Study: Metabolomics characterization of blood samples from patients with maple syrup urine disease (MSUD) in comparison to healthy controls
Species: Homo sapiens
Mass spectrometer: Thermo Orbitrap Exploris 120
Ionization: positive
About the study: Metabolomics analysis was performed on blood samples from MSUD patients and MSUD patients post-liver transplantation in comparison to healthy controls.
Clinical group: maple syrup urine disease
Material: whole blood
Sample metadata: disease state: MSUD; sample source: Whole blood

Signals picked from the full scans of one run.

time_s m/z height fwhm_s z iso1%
140 113.9639 3.7e5 5 - -
140 99.0139 1.5e5 2 - -
140 110.5205 1.5e5 5 - -
140 143.9589 1.3e5 5 - -
140 90.5070 1.2e5 5 - -
140 142.9912 1.0e5 5 - -
140 154.9903 1.1e6 5 - -
140 580.4164 2.7e5 6 2 61
140 205.0171 2.1e5 5 - -
140 282.9104 1.5e5 5 - -
140 352.2911 1.3e5 23 - -
140 119.0138 1.3e5 3 - -
140 345.2570 1.2e5 4 - -
140 418.7479 1.2e5 5 - -
140 207.0175 1.2e5 5 - -
140 536.3900 3.7e5 6 1 23
140 130.5334 3.0e5 5 - -
140 534.2959 2.7e5 11 1 33
140 180.9898 2.5e5 5 - -
140 451.3250 2.4e5 6 - -
140 99.5124 2.3e5 5 - -
140 558.9048 2.2e5 6 2 35
140 497.4243 1.6e5 6 - -
140 406.7479 1.4e5 4 - -
140 97.5146 1.3e5 5 - -
140 130.5218 1.2e5 4 - -
140 560.8808 8.8e4 4 - -
141 363.3105 4.5e5 5 1 24
141 820.5260 2.3e5 8 1 46
141 798.5406 1.5e5 11 1 58
141 209.9460 1.3e5 5 - -
141 109.5218 9.3e4 5 - -
141 127.1119 9.2e4 4 - -
141 494.8416 8.7e4 6 - -
141 408.3684 9.0e5 5 - -
141 429.3187 8.5e5 6 1 25
141 452.3947 6.5e5 6 - -
141 492.3637 4.5e5 5 2 48
141 688.5210 3.4e5 5 - -
141 445.2928 1.4e5 5 - -
141 401.2664 1.1e5 4 - -
141 514.3768 3.7e5 6 2 58
141 536.8917 2.4e5 4 - -
141 364.3422 9.2e5 5 1 20
141 470.3505 3.6e5 6 - -
141 443.2195 2.1e5 6 - -
141 824.5575 9.3e4 6 1 61
141 242.9254 9.2e4 9 - -
141 472.8280 9.0e4 6 - -
142 385.2925 5.2e5 5 1 23
142 448.3374 2.1e5 7 - -
142 357.2402 1.1e5 4 - -
142 644.4948 7.3e5 6 1 42
142 409.3717 2.2e5 5 - -
142 470.3959 1.8e5 6 - -
142 577.3716 1.7e5 4 1 28
142 489.3190 1.6e5 5 - -
142 605.4239 1.2e5 6 1 31
142 450.8152 9.7e4 6 - -
142 561.3974 2.7e5 5 1 34
142 343.7874 2.1e5 27 - -
142 533.3453 2.0e5 4 - -
142 584.4735 1.8e5 6 1 39
142 621.3978 1.0e5 5 - -
143 496.4209 5.4e5 6 - -
143 540.4472 3.0e5 6 1 33
143 448.8393 1.2e5 7 - -
143 248.1699 9.2e4 31 - -
143 319.2843 2.9e5 5 1 25
143 470.8523 2.3e5 6 2 39
143 772.5495 1.2e5 16 1 51
143 473.3450 6.7e5 5 1 28
143 336.3109 6.5e5 5 1 19
143 517.3713 4.1e5 6 1 31
143 453.3981 1.8e5 6 - -
143 297.2399 1.4e5 2 - -
143 420.3320 1.2e5 4 - -
143 407.3366 1.1e5 5 - -
143 341.2662 4.0e5 6 - -
143 774.5650 1.1e5 28 - -
143 840.6227 9.2e4 11 - -
144 448.3633 1.3e5 3 - -
144 398.3629 1.2e5 8 - -
144 790.5908 1.1e5 6 1 50
144 252.2169 2.0e5 93 - -
145 788.5221 1.3e5 24 - -
145 730.5945 1.0e5 27 - -
145 87.0918 4.6e5 1 - -
145 450.3790 4.4e5 4 1 30
145 128.1184 2.8e5 1 - -
145 746.5633 2.7e5 6 - -
145 409.2012 2.6e5 4 1 20
145 610.1844 1.8e5 16 1 47
145 478.4103 1.5e5 3 1 25
145 282.1363 1.1e5 5 - -
145 554.1761 4.1e5 4 1 39
145 582.2075 1.9e5 4 1 42
145 371.1012 1.3e5 4 - -
146 431.1832 1.0e5 5 - -
146 559.1315 9.7e4 4 1 53
